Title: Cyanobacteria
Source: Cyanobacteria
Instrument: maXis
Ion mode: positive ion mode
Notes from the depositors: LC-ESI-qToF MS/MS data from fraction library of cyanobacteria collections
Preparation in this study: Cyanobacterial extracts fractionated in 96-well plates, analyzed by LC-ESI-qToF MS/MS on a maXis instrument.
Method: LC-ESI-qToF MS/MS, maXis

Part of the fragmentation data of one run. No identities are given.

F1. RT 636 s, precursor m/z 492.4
above 30% of base peak:
242.2 / 270.2 / 271.2 / 492.2 / 492.4 / 492.6
5-30%:
227.0 / 238.9 / 254.3 / 329.1 / 354.9 / 389.5 / 423.1 / 427.0 / 482.8 / 489.3 / 490.3 / 490.8

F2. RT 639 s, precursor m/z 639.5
above 30% of base peak:
569.3 / 639.4
5-30%:
177.1 / 198.0 / 199.0 / 222.1 / 226.9 / 255.2 / 279.0 / 362.9 / 404.9 / 431.9 / 447.9 / 486.3 / 553.3 / 567.8 / 619.4 / 637.3

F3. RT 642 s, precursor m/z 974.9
above 30% of base peak:
226.9 / 362.9
5-30%:
159.0 / 240.9 / 266.0 / 335.4 / 401.9 / 430.9 / 441.3 / 495.8 / 498.9 / 559.6 / 702.9 / 705.9 / 770.8 / 838.8 / 862.0 / 972.7

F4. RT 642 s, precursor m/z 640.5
above 30% of base peak:
441.3 / 640.4
5-30%:
159.0 / 177.1 / 198.0 / 228.0 / 230.0 / 261.1 / 266.0 / 271.1 / 283.3 / 311.3 / 430.9 / 440.2 / 442.3 / 573.4 / 637.9 / 640.6

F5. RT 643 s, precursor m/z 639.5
above 30% of base peak:
639.4
5-30%:
165.0 / 224.9 / 226.5 / 227.0 / 251.0 / 255.2 / 261.1 / 266.0 / 283.3 / 324.2 / 441.3 / 504.0 / 569.3 / 579.3 / 636.4 / 637.4 / 639.5

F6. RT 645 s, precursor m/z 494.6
above 30% of base peak:
227.0 / 494.6
5-30%:
83.8 / 159.0 / 223.1 / 268.3 / 294.9 / 311.8 / 315.1 / 318.8 / 362.9 / 363.0 / 455.3 / 456.3 / 491.3 / 492.5 / 492.8 / 494.4

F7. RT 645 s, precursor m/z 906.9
above 30% of base peak:
227.0
5-30%:
310.4 / 345.9 / 362.9 / 391.9 / 430.9 / 453.9 / 466.6 / 480.8 / 485.4 / 500.9 / 566.9 / 634.9 / 701.4 / 702.9 / 770.8 / 903.6 / 904.6

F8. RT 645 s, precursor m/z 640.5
above 30% of base peak:
159.0 / 553.3 / 569.3 / 640.4 / 640.6
5-30%:
127.0 / 130.0 / 143.0 / 225.1 / 255.1 / 283.3 / 312.3 / 366.9 / 390.8 / 473.2 / 531.1 / 560.3 / 638.9

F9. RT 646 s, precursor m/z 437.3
above 30% of base peak:
437.2
5-30%:
119.1 / 130.0 / 183.4 / 184.9 / 215.3 / 252.9 / 267.2 / 288.9 / 299.1 / 303.2 / 315.2 / 315.6 / 320.9 / 371.2 / 434.3 / 435.2 / 435.3

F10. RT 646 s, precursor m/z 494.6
above 30% of base peak:
227.0 / 494.6
5-30%:
159.0 / 166.1 / 216.9 / 220.9 / 240.3 / 293.0 / 294.9 / 329.3 / 367.1 / 427.3 / 455.2 / 455.3 / 486.5 / 491.3 / 491.8 / 492.9

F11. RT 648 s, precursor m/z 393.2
above 30% of base peak:
393.2
5-30%:
189.0 / 260.9 / 362.2 / 393.3
below 5%:
95.2 / 122.1 / 149.0 / 159.0 / 209.2 / 250.6 / 255.9 / 293.2 / 308.1 / 391.1 / 391.2

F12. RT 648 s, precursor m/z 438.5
above 30% of base peak:
438.5
5-30%:
137.7 / 159.0 / 191.9 / 199.1 / 315.2 / 436.3 / 438.2
below 5%:
83.6 / 129.5 / 242.3 / 245.5 / 259.1 / 276.3 / 285.3 / 316.2 / 436.3 / 438.8

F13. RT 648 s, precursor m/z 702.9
above 30% of base peak:
159.0 / 227.0 / 362.9 / 430.9
5-30%:
160.0 / 226.0 / 228.9 / 242.9 / 366.5 / 431.9 / 441.3 / 498.9 / 499.9 / 566.9 / 673.4 / 699.5 / 701.4 / 702.9

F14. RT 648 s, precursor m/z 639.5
above 30% of base peak:
639.4
5-30%:
130.0 / 216.9 / 217.1 / 226.9 / 249.1 / 261.1 / 262.2 / 283.3 / 301.2 / 311.3 / 375.2 / 393.2 / 430.9 / 569.3 / 572.9 / 573.3 / 637.4

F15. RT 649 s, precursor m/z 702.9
above 30% of base peak:
159.0 / 227.0 / 362.9 / 430.9 / 701.4
5-30%:
103.2 / 291.1 / 294.9 / 362.0 / 419.3 / 441.3 / 500.2 / 503.1 / 566.8 / 566.9 / 611.0 / 700.4 / 702.9

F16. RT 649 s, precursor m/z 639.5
above 30% of base peak:
639.4
5-30%:
223.2 / 227.0 / 273.2 / 283.3 / 311.3 / 362.9 / 367.1 / 371.2 / 403.2 / 442.3 / 569.3 / 606.9 / 621.4 / 622.8 / 636.4 / 637.4 / 637.4

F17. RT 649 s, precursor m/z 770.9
above 30% of base peak:
227.0 / 362.9 / 498.9 / 566.9
5-30%:
207.7 / 228.0 / 289.2 / 302.2 / 365.4 / 430.9 / 462.0 / 497.9 / 500.1 / 505.2 / 634.9 / 686.5 / 701.4 / 770.5

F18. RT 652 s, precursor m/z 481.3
above 30% of base peak:
441.3 / 481.3
5-30%:
159.0 / 232.1 / 442.3 / 481.6
below 5%:
119.8 / 228.3 / 301.1 / 307.2 / 308.9 / 313.1 / 419.2 / 443.3 / 463.8 / 477.2 / 479.3 / 481.1

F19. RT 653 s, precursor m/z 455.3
above 30% of base peak:
455.3
5-30%:
154.0 / 173.1 / 175.0 / 184.9 / 195.1 / 207.6 / 252.9 / 333.4 / 385.2 / 413.3 / 419.8 / 453.1 / 453.2 / 453.2 / 453.3 / 455.2
below 5%:
254.3

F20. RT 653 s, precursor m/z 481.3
above 30% of base peak:
441.3 / 481.3
5-30%:
130.0 / 188.1 / 209.0 / 243.1 / 349.2 / 391.2 / 413.3 / 442.3 / 443.3 / 478.2 / 479.3 / 481.5
below 5%:
121.1 / 226.9 / 435.0 / 478.5

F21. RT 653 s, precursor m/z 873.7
above 30% of base peak:
227.0 / 438.5 / 441.3 / 455.3 / 456.3
5-30%:
175.1 / 266.0 / 294.9 / 362.9 / 430.9 / 439.5 / 442.3 / 443.3 / 457.3 / 566.9 / 673.9 / 741.9 / 873.6

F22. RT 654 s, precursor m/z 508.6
above 30% of base peak:
508.6
5-30%:
226.9 / 441.3 / 508.3
below 5%:
175.0 / 218.9 / 256.3 / 270.3 / 282.3 / 306.9 / 331.2 / 373.9 / 421.2 / 437.2 / 438.2 / 466.3 / 469.3 / 508.8

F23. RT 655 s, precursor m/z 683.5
above 30% of base peak:
683.4
5-30%:
159.0 / 217.1 / 227.0 / 230.1 / 257.0 / 266.0 / 334.0 / 430.9 / 441.3 / 454.7 / 496.3 / 529.8 / 532.9 / 597.3 / 614.3 / 651.4 / 681.5

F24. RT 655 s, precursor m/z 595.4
above 30% of base peak:
595.4
5-30%:
159.0 / 201.0 / 210.1 / 213.0 / 227.0 / 283.3 / 346.8 / 359.3 / 362.9 / 456.8 / 520.6 / 525.3 / 556.8 / 558.6 / 593.9 / 595.5 / 595.7

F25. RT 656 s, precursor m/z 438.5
above 30% of base peak:
438.5
5-30%:
438.2
below 5%:
103.0 / 167.0 / 171.0 / 171.1 / 215.3 / 242.3 / 251.0 / 284.3 / 316.2 / 371.2 / 379.2 / 435.2 / 438.4 / 438.7 / 438.8 / 438.9

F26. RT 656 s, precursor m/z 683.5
above 30% of base peak:
683.4
5-30%:
119.1 / 159.0 / 209.0 / 227.0 / 266.0 / 291.2 / 315.2 / 324.8 / 388.9 / 396.9 / 509.4 / 680.4 / 681.3 / 681.3 / 683.5 / 683.7
below 5%:
258.1

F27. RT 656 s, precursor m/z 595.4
above 30% of base peak:
595.4
5-30%:
121.0 / 150.1 / 227.0 / 252.9 / 257.1 / 270.3 / 310.0 / 313.3 / 320.9 / 362.9 / 380.4 / 389.9 / 430.9 / 457.9 / 525.3 / 525.8 / 595.3

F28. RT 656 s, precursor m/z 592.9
above 30% of base peak:
173.1 / 184.9 / 252.9 / 295.1 / 296.3 / 320.9 / 321.9 / 322.9 / 362.9 / 385.2 / 391.3 / 413.2 / 442.3 / 454.8 / 456.3 / 506.6 / 524.8 / 570.7

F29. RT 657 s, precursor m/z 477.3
above 30% of base peak:
133.1 / 149.0 / 227.0 / 274.0 / 275.2 / 363.9 / 390.8 / 441.3 / 446.3 / 474.8 / 475.8 / 477.3
5-30%:
80.5 / 184.9 / 188.1 / 430.8 / 459.3 / 474.4

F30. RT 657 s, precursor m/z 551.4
above 30% of base peak:
481.3 / 551.4
5-30%:
159.0 / 173.1 / 215.1 / 217.1 / 242.0 / 283.2 / 303.9 / 364.7 / 441.3 / 464.5 / 469.2 / 482.3 / 548.9 / 549.3 / 551.2 / 551.6

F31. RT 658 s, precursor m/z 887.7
above 30% of base peak:
455.3
5-30%:
121.0 / 135.0 / 159.0 / 227.0 / 242.9 / 266.0 / 269.0 / 281.0 / 351.3 / 362.9 / 369.2 / 420.8 / 430.9 / 456.3 / 457.3 / 524.8 / 770.8

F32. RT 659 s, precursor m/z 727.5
above 30% of base peak:
727.5
5-30%:
151.1 / 159.0 / 226.9 / 252.9 / 266.0 / 315.9 / 320.9 / 347.2 / 455.3 / 522.1 / 524.9 / 525.9 / 657.4 / 685.4 / 686.4 / 687.4 / 725.4

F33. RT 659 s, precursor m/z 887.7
above 30% of base peak:
227.0 / 455.3 / 456.3
5-30%:
159.0 / 228.0 / 228.9 / 266.0 / 291.2 / 356.9 / 438.5 / 456.9 / 457.3 / 457.3 / 458.3 / 566.9 / 585.3 / 816.5 / 817.0

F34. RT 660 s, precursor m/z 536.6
above 30% of base peak:
536.6
5-30%:
99.5 / 122.1 / 266.0 / 268.3 / 284.3 / 315.2 / 322.6 / 362.9 / 367.2 / 401.9 / 455.3 / 469.3 / 471.8 / 533.3 / 534.3 / 534.6 / 536.8

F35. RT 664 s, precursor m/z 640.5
above 30% of base peak:
283.3 / 640.4
5-30%:
165.0 / 191.2 / 211.0 / 222.1 / 225.1 / 227.0 / 227.0 / 266.0 / 284.3 / 301.2 / 311.3 / 336.9 / 443.4 / 509.2 / 569.3 / 628.0

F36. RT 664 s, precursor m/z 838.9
above 30% of base peak:
159.0 / 227.0 / 430.9 / 566.9
5-30%:
229.0 / 243.9 / 271.1 / 303.9 / 308.2 / 335.6 / 353.3 / 362.9 / 364.9 / 634.9 / 636.9 / 649.8 / 702.9 / 773.5

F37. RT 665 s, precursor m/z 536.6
above 30% of base peak:
536.6
5-30%:
108.1 / 130.0 / 159.0 / 227.0 / 252.9 / 266.0 / 268.3 / 284.3 / 307.8 / 401.9 / 467.2 / 470.3 / 533.3 / 533.4 / 534.6 / 534.6 / 536.3

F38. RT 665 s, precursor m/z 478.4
above 30% of base peak:
135.0 / 441.3 / 478.3
5-30%:
133.1 / 150.0 / 173.2 / 233.6 / 242.3 / 279.2 / 293.2 / 342.3 / 361.1 / 419.2 / 475.3 / 475.8 / 476.4 / 476.6 / 478.3

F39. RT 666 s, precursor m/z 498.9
above 30% of base peak:
227.0 / 455.3
5-30%:
130.2 / 144.1 / 159.0 / 228.0 / 266.0 / 277.3 / 294.9 / 362.9 / 456.3 / 457.4 / 495.6 / 496.2 / 496.3 / 496.6 / 499.2 / 499.3

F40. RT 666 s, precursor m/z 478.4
above 30% of base peak:
127.1 / 149.0 / 264.9 / 293.2 / 313.2 / 334.1 / 441.3 / 445.8 / 459.3 / 476.5
5-30%:
135.0 / 260.3 / 266.0 / 320.2 / 333.1 / 433.3 / 474.5 / 476.4

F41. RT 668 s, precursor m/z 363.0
above 30% of base peak:
159.0 / 227.0 / 363.2
5-30%:
85.6 / 91.0 / 149.0 / 187.1 / 189.1 / 195.1 / 228.0 / 286.3 / 306.2 / 360.6 / 361.1 / 361.2 / 361.2 / 362.7 / 363.2

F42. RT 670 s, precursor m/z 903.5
above 30% of base peak:
903.4
5-30%:
159.0 / 227.0 / 291.5 / 362.9 / 634.9 / 702.9 / 770.8 / 903.6
below 5%:
294.9 / 363.9 / 364.9 / 455.3 / 462.9 / 471.3 / 605.9 / 838.8 / 903.1

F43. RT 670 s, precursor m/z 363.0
above 30% of base peak:
159.0 / 227.0
5-30%:
91.0 / 123.4 / 130.0 / 160.0 / 228.0 / 259.1 / 301.1 / 305.2 / 361.1 / 361.2 / 361.2 / 362.7 / 363.2 / 363.3

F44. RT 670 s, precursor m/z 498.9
above 30% of base peak:
227.0 / 455.3 / 456.3
5-30%:
159.0 / 184.9 / 185.0 / 227.2 / 294.9 / 319.1 / 320.9 / 362.9 / 430.9 / 457.1 / 457.3 / 496.5 / 496.6 / 497.3 / 498.6

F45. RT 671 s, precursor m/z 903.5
above 30% of base peak:
227.0 / 903.4 / 903.6
5-30%:
159.0 / 291.1 / 311.3 / 362.9 / 430.9 / 462.2 / 498.9 / 499.9 / 634.9 / 699.9 / 702.9 / 767.8 / 801.0 / 840.2 / 903.7

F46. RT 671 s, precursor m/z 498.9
above 30% of base peak:
227.0 / 362.9
5-30%:
57.8 / 86.9 / 149.1 / 159.0 / 228.0 / 298.0 / 430.9 / 431.0 / 436.2 / 455.3 / 456.3 / 457.3 / 495.6 / 496.6 / 496.8 / 497.3

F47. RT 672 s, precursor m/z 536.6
above 30% of base peak:
536.6
5-30%:
108.1 / 129.0 / 198.0 / 227.0 / 266.0 / 283.1 / 284.3 / 340.4 / 401.9 / 482.2 / 486.0 / 491.3 / 492.6 / 534.6 / 534.6 / 536.3 / 536.4

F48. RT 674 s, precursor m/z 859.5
above 30% of base peak:
859.4
5-30%:
438.5 / 441.3 / 859.5
below 5%:
159.0 / 205.1 / 227.0 / 257.0 / 336.9 / 430.9 / 437.2 / 442.3 / 456.8 / 515.9 / 692.8 / 719.8 / 804.1 / 859.2

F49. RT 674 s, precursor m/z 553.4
above 30% of base peak:
497.3 / 498.3 / 551.4
5-30%:
122.1 / 136.1 / 227.0 / 266.0 / 282.3 / 333.1 / 441.2 / 493.3 / 499.3 / 508.6 / 550.6 / 551.6 / 553.2 / 553.3 / 553.4

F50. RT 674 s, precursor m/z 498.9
above 30% of base peak:
227.0
5-30%:
55.8 / 123.1 / 159.0 / 271.1 / 282.3 / 294.9 / 296.0 / 320.9 / 362.9 / 419.3 / 455.3 / 456.3 / 463.3 / 473.3 / 495.6 / 496.5 / 497.3

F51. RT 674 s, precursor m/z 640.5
above 30% of base peak:
108.1 / 640.4
5-30%:
109.1 / 242.9 / 266.0 / 284.3 / 348.8 / 363.2 / 369.0 / 373.3 / 401.9 / 435.1 / 569.3 / 570.9 / 571.3 / 637.5 / 638.4 / 640.6

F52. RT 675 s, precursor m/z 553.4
above 30% of base peak:
497.3 / 498.3 / 551.4
5-30%:
122.1 / 159.0 / 284.9 / 441.2 / 456.3 / 483.3 / 499.3 / 508.5 / 550.4 / 550.6 / 551.3 / 551.6 / 551.8 / 553.3 / 553.4

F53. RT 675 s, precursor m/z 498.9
above 30% of base peak:
227.0
5-30%:
109.1 / 159.0 / 228.0 / 257.1 / 319.1 / 320.9 / 362.9 / 367.2 / 413.1 / 431.9 / 455.3 / 456.3 / 459.0 / 495.6 / 496.3 / 496.6 / 499.3

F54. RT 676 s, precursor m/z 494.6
above 30% of base peak:
494.6
5-30%:
149.2 / 159.0 / 159.0 / 227.0 / 255.2 / 259.1 / 283.3 / 293.1 / 294.9 / 322.7 / 362.9 / 447.2 / 455.3 / 456.3 / 463.5 / 492.3 / 494.2

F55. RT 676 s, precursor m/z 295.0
above 30% of base peak:
159.0 / 160.1 / 227.0
5-30%:
50.9 / 102.1 / 142.1 / 161.1 / 228.8 / 293.2 / 293.2 / 295.2 / 295.2 / 295.2 / 295.2

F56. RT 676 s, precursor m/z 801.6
above 30% of base peak:
226.9 / 801.6
5-30%:
151.1 / 159.0 / 242.9 / 252.2 / 257.0 / 284.9 / 294.9 / 362.9 / 385.2 / 430.9 / 498.9 / 566.9 / 628.0 / 739.8 / 799.5 / 801.5

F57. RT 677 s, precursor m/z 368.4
above 30% of base peak:
282.3 / 368.4 / 368.4
5-30%:
136.1 / 252.9 / 283.3 / 308.3 / 326.3 / 327.2 / 327.3 / 350.3 / 359.5 / 368.5
below 5%:
84.4 / 131.1 / 301.0 / 366.1 / 366.2

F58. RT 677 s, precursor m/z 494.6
above 30% of base peak:
494.6
5-30%:
56.0 / 176.9 / 227.0 / 240.3 / 243.3 / 254.9 / 256.3 / 362.9 / 455.3 / 456.3 / 457.3 / 461.3 / 463.3 / 491.3 / 492.3 / 492.8 / 494.4

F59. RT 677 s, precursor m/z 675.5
above 30% of base peak:
159.0 / 675.4
5-30%:
120.1 / 227.0 / 227.0 / 255.2 / 266.0 / 345.2 / 390.9 / 401.9 / 430.9 / 469.9 / 591.3 / 640.9 / 671.4 / 672.4 / 673.4 / 673.8

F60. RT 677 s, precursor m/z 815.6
above 30% of base peak:
815.5
5-30%:
151.1 / 159.0 / 200.9 / 203.0 / 227.0 / 241.0 / 320.9 / 401.9 / 413.9 / 430.9 / 439.0 / 488.8 / 540.9 / 611.0 / 679.9 / 811.7 / 815.4
